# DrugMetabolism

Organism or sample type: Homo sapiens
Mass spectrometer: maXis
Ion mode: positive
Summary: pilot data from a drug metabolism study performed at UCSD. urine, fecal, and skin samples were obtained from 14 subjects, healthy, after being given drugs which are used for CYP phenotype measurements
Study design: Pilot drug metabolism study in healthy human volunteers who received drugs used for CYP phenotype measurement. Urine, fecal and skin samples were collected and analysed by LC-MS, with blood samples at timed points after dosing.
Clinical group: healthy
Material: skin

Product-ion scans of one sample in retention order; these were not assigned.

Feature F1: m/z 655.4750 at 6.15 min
mass/charge;rel_int
117.087;2
311.141;1
337.105;7
338.111;6
339.107;2
365.137;1
397.232;1
399.244;1
411.365;2
451.380;1
509.413;5
652.510;2
653.484;3
655.475;100

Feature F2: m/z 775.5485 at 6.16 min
mass/charge;rel_int
117.089;55
157.101;42
157.117;35
175.130;45
186.123;100
215.143;61
233.175;49
244.166;63
273.186;42
389.251;64
447.290;46
621.420;50
679.457;35
773.519;36

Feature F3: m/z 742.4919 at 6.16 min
mass/charge;rel_int
87.038;5
115.077;7
117.087;8
157.098;5
159.135;4
175.128;8
233.174;5
291.213;5
447.290;6
563.372;7
739.567;13
740.020;4
740.570;10
742.494;100

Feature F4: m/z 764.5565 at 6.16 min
mass/charge;rel_int
99.075;36
101.092;33
115.070;39
117.088;96
157.121;38
166.126;32
175.132;100
195.147;33
204.147;32
233.173;83
262.195;30
291.218;27
349.257;28
761.552;33

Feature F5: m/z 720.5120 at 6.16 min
mass/charge;rel_int
87.038;29
99.076;29
101.091;24
108.082;49
115.073;26
117.088;100
137.104;30
157.120;30
166.126;36
175.130;84
195.146;22
233.174;59
291.217;37
717.485;23

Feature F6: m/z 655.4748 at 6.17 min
mass/charge;rel_int
117.089;1
175.132;1
244.169;1
337.105;4
338.106;7
423.369;1
509.421;2
509.460;1
510.434;1
651.515;1
652.455;1
652.511;2
653.487;3
655.476;100

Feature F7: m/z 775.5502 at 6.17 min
mass/charge;rel_int
99.077;31
115.072;26
117.087;59
175.131;55
186.123;100
215.145;44
233.173;42
244.167;36
273.186;28
302.207;50
389.250;37
447.291;32
505.339;38
563.379;39

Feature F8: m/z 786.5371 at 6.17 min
mass/charge;rel_int
233.172;1
331.235;1
365.135;4
366.138;1
447.296;2
604.538;2
679.459;1
783.547;3
783.594;6
783.882;2
784.058;3
784.202;4
784.555;5
786.539;100

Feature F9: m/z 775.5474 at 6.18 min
mass/charge;rel_int
101.091;27
117.087;59
157.102;27
157.118;31
175.131;70
186.122;90
215.144;79
233.175;43
244.166;100
273.187;65
302.206;52
447.295;33
505.341;31
679.458;32

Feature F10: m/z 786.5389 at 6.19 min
mass/charge;rel_int
117.088;2
157.120;1
215.142;2
233.176;1
365.137;2
367.142;1
505.335;1
783.548;2
783.590;4
783.871;2
784.068;2
784.217;1
784.567;3
786.538;100

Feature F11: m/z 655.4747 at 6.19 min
mass/charge;rel_int
117.087;5
153.089;4
163.075;4
166.130;4
267.162;5
327.202;4
337.105;29
338.105;25
403.255;3
411.356;4
423.364;3
652.458;5
653.498;10
655.476;100

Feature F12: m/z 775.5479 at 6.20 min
mass/charge;rel_int
117.088;67
175.131;68
185.115;49
186.123;100
215.144;80
233.174;41
244.166;79
273.186;86
302.207;67
331.228;38
389.256;39
447.295;47
505.336;37
563.379;42

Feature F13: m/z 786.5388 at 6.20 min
mass/charge;rel_int
117.088;2
186.122;1
215.146;1
244.167;1
273.185;1
331.227;1
365.137;2
783.554;2
783.593;2
784.058;4
784.203;1
784.563;3
784.605;2
786.538;100

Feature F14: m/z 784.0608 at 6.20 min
mass/charge;rel_int
81.027;43
101.092;34
117.088;74
157.097;36
175.132;82
244.169;43
273.187;33
302.211;45
331.232;53
347.240;30
365.138;100
503.321;37
781.582;71
784.061;99

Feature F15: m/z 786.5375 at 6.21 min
mass/charge;rel_int
99.076;1
117.087;1
157.121;1
175.130;1
215.146;1
365.138;1
389.247;1
447.297;1
505.338;1
783.055;1
783.541;2
784.057;3
784.563;3
786.539;100

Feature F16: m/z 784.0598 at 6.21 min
mass/charge;rel_int
101.092;31
115.074;32
117.087;34
244.165;40
331.735;25
365.135;37
389.251;46
447.290;29
505.326;39
563.370;26
604.531;26
621.423;32
737.508;27
784.057;100

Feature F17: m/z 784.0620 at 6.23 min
mass/charge;rel_int
99.077;21
175.133;41
186.120;28
302.207;33
365.139;23
389.261;23
447.296;34
505.336;23
563.375;27
604.528;26
679.465;28
680.465;25
781.572;27
784.058;100

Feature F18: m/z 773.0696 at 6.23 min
mass/charge;rel_int
117.087;62
175.131;48
186.122;100
215.145;84
244.165;83
273.188;64
302.207;45
389.254;44
447.294;60
505.335;53
563.375;50
621.419;45
679.460;42
771.518;84

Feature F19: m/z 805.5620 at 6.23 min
mass/charge;rel_int
99.076;43
117.088;65
175.132;93
215.143;100
244.164;94
273.185;80
291.219;42
302.206;45
331.226;57
389.257;49
447.294;64
563.381;54
621.417;48
737.505;38

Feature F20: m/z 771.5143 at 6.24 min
mass/charge;rel_int
117.087;37
157.101;22
175.132;38
186.122;48
215.144;31
244.166;41
273.185;43
389.253;27
447.293;28
505.335;29
563.377;25
621.420;23
679.457;21
771.515;100

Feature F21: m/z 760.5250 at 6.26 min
mass/charge;rel_int
87.039;33
101.092;34
108.082;42
115.071;31
117.087;79
137.104;50
157.120;34
166.127;37
175.131;100
200.120;30
204.153;34
233.174;83
262.195;56
291.218;41

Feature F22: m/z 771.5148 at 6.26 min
mass/charge;rel_int
117.088;21
175.132;26
186.122;24
215.145;25
233.174;15
244.165;28
273.186;20
302.207;15
389.253;20
447.296;21
505.335;27
563.378;17
679.462;15
771.516;100

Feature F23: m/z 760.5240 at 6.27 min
mass/charge;rel_int
87.040;36
99.075;36
108.083;49
115.071;33
117.087;78
137.104;55
157.120;35
166.127;36
175.131;94
200.123;37
204.152;38
229.143;31
233.174;100
291.219;54

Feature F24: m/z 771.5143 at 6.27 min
mass/charge;rel_int
117.087;16
175.131;11
186.123;23
215.144;14
244.166;13
273.187;17
302.206;11
389.258;9
447.295;13
505.332;15
563.373;15
621.413;11
679.457;11
771.516;100

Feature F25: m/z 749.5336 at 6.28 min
mass/charge;rel_int
87.041;42
101.092;35
108.083;56
115.071;38
117.087;100
137.105;32
159.138;25
166.126;33
175.130;49
233.173;90
291.218;30
349.258;27
745.513;28
745.848;38

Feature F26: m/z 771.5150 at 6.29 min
mass/charge;rel_int
117.087;12
175.133;12
186.122;13
215.144;12
233.174;9
244.165;12
273.186;11
331.229;9
389.253;11
447.293;15
505.334;10
563.378;8
621.418;9
771.515;100

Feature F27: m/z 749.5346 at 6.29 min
mass/charge;rel_int
87.040;43
99.076;20
101.091;39
108.082;34
115.072;24
117.087;50
137.102;20
166.123;36
175.131;100
204.155;27
233.170;22
262.196;30
745.507;30
745.849;23

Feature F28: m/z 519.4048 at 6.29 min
mass/charge;rel_int
109.082;9
180.186;7
233.121;15
235.054;7
235.127;67
236.144;11
238.078;7
255.270;11
296.133;7
301.250;8
367.360;8
429.277;7
517.389;31
519.402;100

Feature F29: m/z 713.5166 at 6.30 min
mass/charge;rel_int
117.088;2
175.135;1
207.144;1
217.182;3
278.253;1
284.035;2
311.217;2
323.249;1
411.363;3
567.461;2
710.558;2
711.452;3
711.536;6
713.516;100

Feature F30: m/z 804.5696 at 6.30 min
mass/charge;rel_int
115.069;40
117.088;100
175.132;46
186.124;25
215.145;48
233.174;45
244.165;57
273.192;34
302.212;27
360.253;26
447.300;74
563.375;42
621.427;30
801.564;43

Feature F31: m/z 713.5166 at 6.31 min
mass/charge;rel_int
81.026;2
87.039;2
169.110;2
175.131;3
183.100;3
233.172;4
244.174;2
369.192;2
567.457;2
568.462;2
710.555;5
711.453;2
711.545;5
713.517;100

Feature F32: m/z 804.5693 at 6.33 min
mass/charge;rel_int
101.092;44
115.070;45
117.087;86
157.120;57
175.130;76
185.114;49
186.123;93
215.144;99
244.166;100
273.188;72
302.209;70
331.228;43
621.415;43
679.457;58

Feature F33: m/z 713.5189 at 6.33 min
mass/charge;rel_int
111.079;4
133.078;10
157.116;5
159.130;5
166.123;6
186.118;5
202.084;5
233.174;6
291.212;4
536.516;4
710.492;7
711.530;10
711.779;4
713.520;100

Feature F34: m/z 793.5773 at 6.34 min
mass/charge;rel_int
99.077;24
101.091;22
108.082;53
115.072;47
117.087;61
137.105;28
157.120;35
166.124;31
175.132;99
195.148;30
204.151;51
233.174;100
262.196;54
291.218;47

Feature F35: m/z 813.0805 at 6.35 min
mass/charge;rel_int
117.086;57
157.118;21
186.121;40
244.166;57
273.188;34
302.208;24
389.251;24
447.296;27
505.341;28
621.407;23
652.591;56
679.459;32
735.525;20
813.082;100

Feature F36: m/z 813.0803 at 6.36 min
mass/charge;rel_int
117.088;18
157.102;15
175.130;21
186.120;19
215.143;22
244.165;17
273.187;23
302.207;17
447.297;17
505.337;16
563.372;14
652.586;22
679.456;22
813.085;100

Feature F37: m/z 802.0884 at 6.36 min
mass/charge;rel_int
117.088;65
175.130;57
186.122;100
215.145;80
244.166;75
273.186;77
302.207;59
389.254;51
447.292;61
505.335;55
563.377;52
621.418;67
679.461;46
800.535;78

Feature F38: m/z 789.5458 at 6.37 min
mass/charge;rel_int
87.039;23
99.077;28
108.082;60
115.071;41
117.087;100
137.104;47
157.120;41
166.127;39
175.132;89
204.151;36
233.174;82
262.196;35
291.218;38
425.309;18

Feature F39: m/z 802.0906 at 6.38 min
mass/charge;rel_int
117.088;63
175.131;52
186.122;77
215.145;72
244.165;74
273.185;59
302.207;40
331.226;36
389.252;48
447.294;46
505.335;47
563.376;44
679.460;49
800.536;100

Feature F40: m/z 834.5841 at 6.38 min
mass/charge;rel_int
117.089;58
175.130;92
186.122;58
215.144;74
233.175;82
244.164;91
273.186;98
302.208;100
331.225;46
389.258;47
447.293;56
505.334;40
804.563;57
830.645;43

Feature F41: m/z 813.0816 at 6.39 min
mass/charge;rel_int
117.088;38
186.120;33
215.143;24
233.172;34
273.188;22
389.253;22
447.289;31
505.335;37
563.375;30
621.418;44
652.590;23
653.586;25
679.458;23
813.077;100

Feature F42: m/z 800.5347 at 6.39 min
mass/charge;rel_int
117.088;67
175.132;48
186.121;52
215.144;42
244.163;38
273.185;51
389.253;39
447.294;32
505.336;50
563.378;45
621.420;40
679.461;35
737.498;36
800.535;100

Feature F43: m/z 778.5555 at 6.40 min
mass/charge;rel_int
87.040;60
101.092;20
108.083;22
115.069;18
117.088;100
137.107;26
159.138;24
166.125;23
175.132;87
204.152;22
233.173;72
262.196;20
291.216;35
337.104;19

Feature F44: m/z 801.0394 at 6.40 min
mass/charge;rel_int
117.087;48
175.131;46
186.122;71
215.145;60
244.165;53
273.186;43
302.208;41
389.252;38
447.294;39
505.333;49
563.375;40
621.419;41
679.457;42
801.037;100

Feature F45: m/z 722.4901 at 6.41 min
mass/charge;rel_int
115.071;6
117.089;12
175.130;8
233.175;10
439.204;10
495.266;22
551.328;38
552.334;13
607.391;53
608.396;18
663.453;100
664.456;56
665.468;10
685.434;10

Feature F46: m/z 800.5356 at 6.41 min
mass/charge;rel_int
117.088;26
175.130;22
186.123;38
215.144;26
233.173;20
244.166;28
273.186;22
389.250;26
447.294;25
505.335;23
563.377;23
621.420;25
737.502;23
800.535;100

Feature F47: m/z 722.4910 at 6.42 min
mass/charge;rel_int
117.088;9
175.131;7
233.174;7
439.204;7
495.268;24
496.268;7
551.328;25
552.332;12
607.392;36
608.393;15
663.454;100
664.457;45
665.462;10
685.434;15

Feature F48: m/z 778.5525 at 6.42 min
mass/charge;rel_int
99.077;30
101.090;35
108.082;44
115.072;68
117.087;95
137.103;51
157.121;40
166.127;31
175.130;100
224.168;26
233.173;76
262.200;36
291.216;36
337.109;31

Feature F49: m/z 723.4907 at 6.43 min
mass/charge;rel_int
117.088;8
175.130;9
233.177;7
383.142;8
439.202;11
495.265;17
551.330;30
552.335;12
607.390;50
608.394;16
663.453;100
664.456;44
665.462;12
685.437;16

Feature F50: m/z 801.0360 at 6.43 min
mass/charge;rel_int
117.088;48
175.131;36
186.122;62
215.144;51
233.175;31
244.167;42
273.187;47
389.251;36
447.294;39
505.338;37
563.380;29
621.419;31
679.461;29
801.034;100

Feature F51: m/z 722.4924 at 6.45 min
mass/charge;rel_int
115.072;5
117.088;12
175.132;10
233.175;6
495.264;14
551.330;30
552.335;9
607.393;42
608.393;16
663.454;100
664.459;42
665.454;11
685.435;10
719.499;7

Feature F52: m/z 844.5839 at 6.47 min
mass/charge;rel_int
115.070;4
117.089;3
157.119;3
186.121;3
193.115;4
563.376;4
679.458;3
841.616;6
841.910;4
842.082;4
842.127;3
842.230;4
842.598;12
844.581;100

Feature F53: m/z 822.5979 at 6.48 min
mass/charge;rel_int
99.078;24
101.092;28
108.079;37
115.070;36
117.087;79
137.105;43
157.120;40
159.134;25
166.128;37
175.130;100
204.155;59
233.173;78
262.196;39
291.218;47

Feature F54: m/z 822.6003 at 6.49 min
mass/charge;rel_int
87.040;27
99.077;27
108.083;56
115.072;31
117.088;90
137.102;42
157.119;38
159.137;29
166.126;31
175.132;100
204.152;56
233.174;91
262.194;36
291.215;70

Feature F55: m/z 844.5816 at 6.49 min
mass/charge;rel_int
99.078;2
117.087;3
186.121;3
273.183;2
302.716;2
331.219;2
447.291;2
563.378;2
841.098;2
841.598;3
842.113;6
842.586;6
843.075;5
844.578;100

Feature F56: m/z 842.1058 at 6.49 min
mass/charge;rel_int
101.092;25
115.076;33
157.116;31
159.136;23
186.125;38
244.159;23
365.134;38
447.289;27
505.334;51
563.371;30
621.425;32
834.091;24
840.587;24
842.103;100

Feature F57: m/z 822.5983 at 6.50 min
mass/charge;rel_int
99.076;23
101.093;23
108.082;27
115.072;33
117.087;61
137.104;37
157.122;19
166.125;34
175.130;100
204.152;35
233.174;77
262.195;38
291.217;34
349.260;20

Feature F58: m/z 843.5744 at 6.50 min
mass/charge;rel_int
99.078;5
117.088;5
175.130;9
186.121;8
215.143;4
273.187;4
389.250;5
563.385;4
621.420;4
679.453;6
737.503;4
795.541;4
841.587;6
843.576;100

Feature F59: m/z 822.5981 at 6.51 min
mass/charge;rel_int
99.076;28
101.092;21
108.082;31
115.072;36
117.087;63
137.104;35
157.120;31
166.126;28
175.131;85
204.153;44
233.174;100
262.196;51
291.216;46
349.258;19

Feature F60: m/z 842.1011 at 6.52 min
mass/charge;rel_int
115.069;26
117.089;29
157.118;25
175.132;30
186.122;28
215.146;21
273.190;22
331.229;24
389.249;30
505.327;28
563.381;27
679.465;29
839.606;21
842.106;100
